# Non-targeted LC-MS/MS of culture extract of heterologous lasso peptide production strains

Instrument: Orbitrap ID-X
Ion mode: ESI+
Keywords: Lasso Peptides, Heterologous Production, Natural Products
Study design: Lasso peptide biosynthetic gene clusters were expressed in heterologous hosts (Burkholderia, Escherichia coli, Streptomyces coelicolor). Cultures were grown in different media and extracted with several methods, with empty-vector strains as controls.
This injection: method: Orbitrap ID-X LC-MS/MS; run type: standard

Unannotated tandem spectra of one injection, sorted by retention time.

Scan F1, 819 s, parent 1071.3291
149.0447 218
281.0522 225
285.0102 457
299.0621 446
355.0703 999
356.0712 316
357.0685 260
359.0291 588
371.1017 255
429.0878 277

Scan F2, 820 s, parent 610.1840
91.0569 214
149.0446 216
221.0843 270
239.0948 215
285.0097 315
286.0104 199
299.0619 237
300.0625 194
355.0695 699
356.0702 999

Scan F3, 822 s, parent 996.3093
149.0442 153
268.9779 140
281.0514 200
285.0097 460
299.0616 432
341.0169 224
355.0693 999
359.0277 547
371.1003 302
429.0883 335

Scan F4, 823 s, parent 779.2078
287.0081 139
301.0603 144
356.0710 184
357.0683 352
358.0687 302
359.0668 150
361.0264 142
362.0268 110
374.0995 106
779.2051 999

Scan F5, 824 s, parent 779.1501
287.0071 382
301.0596 336
356.0701 532
357.0676 999
358.0678 876
359.0658 464
361.0261 368
362.0265 321
373.0990 339
374.0992 330

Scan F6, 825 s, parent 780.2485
287.0068 427
301.0595 354
356.0697 317
357.0674 999
358.0675 737
359.0655 859
361.0256 322
363.0244 270
373.0983 319
375.0971 264

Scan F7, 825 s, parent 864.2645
149.0446 122
237.0791 587
281.0512 184
285.0098 327
299.0618 357
341.0177 140
355.0694 999
359.0279 362
371.1004 239
429.0883 271

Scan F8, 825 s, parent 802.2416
283.0589 173
357.0767 528
358.0775 240
359.0753 322
467.1016 300
468.1033 256
469.1004 561
541.1207 323
542.1211 329
543.1191 999

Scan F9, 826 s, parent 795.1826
89.0593 999
120.1545 286
133.0856 614
156.0583 354
270.9543 423
415.2671 423

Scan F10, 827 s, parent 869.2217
237.0790 77
238.0796 69
239.0768 80
287.0081 54
301.0597 51
356.0705 75
357.0691 139
358.0685 110
361.0251 47
869.2219 999

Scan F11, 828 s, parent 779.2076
287.0073 154
300.0621 129
301.0593 233
356.0694 197
357.0673 415
358.0676 368
359.0661 176
361.0258 199
362.0263 174
779.2079 999

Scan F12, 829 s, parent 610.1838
91.0572 127
149.0449 150
221.0845 258
239.0950 195
268.9783 104
281.0511 126
285.0099 312
299.0619 248
355.0694 999
418.9949 84

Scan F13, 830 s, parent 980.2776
149.0447 469
221.0845 521
225.0430 351
239.0949 396
281.0513 492
299.0620 999
341.0179 249
355.0695 742
359.0281 636
429.0885 544

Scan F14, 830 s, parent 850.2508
149.0446 122
223.0634 179
281.0511 180
285.0096 359
299.0615 342
341.0171 153
355.0688 999
359.0274 364
371.1001 260
429.0878 237

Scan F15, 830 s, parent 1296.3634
149.0442 276
281.0508 228
285.0094 461
299.0611 504
355.0687 999
356.0690 374
357.0665 298
359.0271 482
371.1001 225
429.0883 294

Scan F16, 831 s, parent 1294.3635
149.0442 193
268.9777 169
281.0512 181
285.0094 419
299.0616 455
341.0172 173
355.0692 999
359.0276 591
371.1002 242
429.0878 332

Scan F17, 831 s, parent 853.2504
285.0102 539
287.0077 380
299.0621 500
355.0700 898
356.0705 999
357.0680 856
358.0691 625
359.0289 474
360.0303 348
361.0260 374

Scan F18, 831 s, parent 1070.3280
149.0447 259
281.0525 229
285.0105 416
299.0620 469
355.0702 999
356.0709 553
357.0686 374
359.0288 457
360.0291 263
429.0894 248

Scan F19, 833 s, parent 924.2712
149.0444 174
223.0633 173
281.0512 172
285.0096 402
299.0618 362
341.0178 177
355.0693 999
359.0279 471
371.1005 272
429.0883 327

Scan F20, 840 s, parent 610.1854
91.0569 164
149.0444 185
221.0842 274
239.0945 181
285.0096 287
286.0101 175
299.0618 215
300.0621 187
355.0695 636
356.0701 999
